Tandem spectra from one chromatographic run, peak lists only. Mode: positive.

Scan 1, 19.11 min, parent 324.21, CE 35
<peaks>
(268.23;999)
</peaks>

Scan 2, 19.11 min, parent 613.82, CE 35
<peaks>
(473.27;999)
(601.70;584)
</peaks>

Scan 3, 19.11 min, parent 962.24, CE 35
<peaks>
(319.81;999)
</peaks>

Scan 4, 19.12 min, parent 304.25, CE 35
<peaks>
(286.83;999)
(263.93;451)
(262.86;140)
(293.08;129)
(279.08;57)
(258.77;40)
</peaks>

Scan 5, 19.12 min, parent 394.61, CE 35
<peaks>
(282.12;999)
(348.87;672)
(370.43;501)
(337.16;385)
(377.21;230)
(336.05;213)
</peaks>

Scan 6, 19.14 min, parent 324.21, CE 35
<peaks>
(268.14;999)
(212.14;35)
</peaks>

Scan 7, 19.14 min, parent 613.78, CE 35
<peaks>
(362.08;999)
</peaks>

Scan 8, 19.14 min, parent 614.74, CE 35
<peaks>
(573.33;999)
(193.40;681)
(247.94;559)
(596.94;403)
</peaks>

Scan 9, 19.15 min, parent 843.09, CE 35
<peaks>
(447.96;999)
(701.42;929)
</peaks>

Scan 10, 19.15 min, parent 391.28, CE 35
<peaks>
(149.09;999)
(272.09;375)
(374.50;359)
(261.69;353)
(166.92;352)
(279.85;310)
(314.10;264)
(261.04;264)
</peaks>

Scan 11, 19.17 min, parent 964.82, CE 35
<peaks>
(946.73;999)
</peaks>

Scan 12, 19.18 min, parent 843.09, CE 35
<peaks>
(241.62;999)
</peaks>

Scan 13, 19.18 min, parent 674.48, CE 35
<peaks>
(655.68;999)
(479.88;679)
</peaks>

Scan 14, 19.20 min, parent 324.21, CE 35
<peaks>
(269.32;999)
(268.14;182)
(241.28;41)
(307.20;34)
</peaks>

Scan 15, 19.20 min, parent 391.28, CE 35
<peaks>
(279.82;999)
(260.37;535)
(261.31;429)
(148.86;380)
(150.10;125)
</peaks>

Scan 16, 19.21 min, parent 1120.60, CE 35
<peaks>
(990.13;999)
(890.53;757)
(1010.59;340)
(877.88;210)
</peaks>

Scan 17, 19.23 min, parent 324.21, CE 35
<peaks>
(269.26;999)
(268.30;267)
</peaks>

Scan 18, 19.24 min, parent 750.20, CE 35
<peaks>
(317.85;999)
(611.64;711)
</peaks>

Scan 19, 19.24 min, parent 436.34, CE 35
<peaks>
(392.12;999)
(391.28;284)
(418.09;213)
(261.56;70)
(405.65;70)
(267.38;66)
(428.95;52)
</peaks>

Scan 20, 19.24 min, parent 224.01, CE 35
<peaks>
(182.94;999)
(206.99;452)
(205.88;331)
(178.15;141)
(200.83;116)
(207.90;85)
(203.78;74)
(195.15;45)
(167.20;32)
</peaks>

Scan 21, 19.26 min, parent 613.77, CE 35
<peaks>
(564.94;999)
(397.50;809)
</peaks>

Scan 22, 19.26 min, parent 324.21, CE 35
<peaks>
(269.23;999)
(268.22;279)
</peaks>

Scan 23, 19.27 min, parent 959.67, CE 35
<peaks>
(938.14;999)
</peaks>

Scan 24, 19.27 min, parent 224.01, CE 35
<peaks>
(182.93;999)
(207.51;445)
(206.20;53)
(208.35;43)
(168.12;37)
</peaks>

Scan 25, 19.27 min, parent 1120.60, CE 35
<peaks>
(952.44;999)
(1059.63;923)
</peaks>

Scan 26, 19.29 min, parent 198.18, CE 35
<peaks>
(83.23;999)
(93.11;709)
(97.04;657)
(107.08;544)
(156.89;535)
(139.26;489)
(142.09;404)
(114.13;379)
(95.10;349)
(120.74;323)
(127.99;323)
(100.14;297)
(83.89;268)
(180.19;204)
(123.14;150)
(126.24;145)
(180.98;135)
(151.25;129)
</peaks>

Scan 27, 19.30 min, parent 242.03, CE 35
<peaks>
(201.05;999)
(221.11;298)
(213.95;179)
(149.26;141)
</peaks>

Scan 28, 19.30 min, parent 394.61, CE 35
<peaks>
(199.57;999)
</peaks>

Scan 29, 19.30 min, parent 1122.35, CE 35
<peaks>
(991.18;999)
(1122.10;513)
(990.18;424)
(790.31;368)
(565.90;276)
(778.24;238)
(971.04;216)
(847.15;170)
(890.24;139)
(962.81;124)
</peaks>

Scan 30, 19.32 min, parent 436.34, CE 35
<peaks>
(391.08;999)
(260.38;248)
(399.94;126)
(279.10;117)
(259.27;108)
(276.92;89)
(407.54;42)
</peaks>

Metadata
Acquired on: LTQ-FT (Thermo Fisher Scientific)
Sample: blank injection
Data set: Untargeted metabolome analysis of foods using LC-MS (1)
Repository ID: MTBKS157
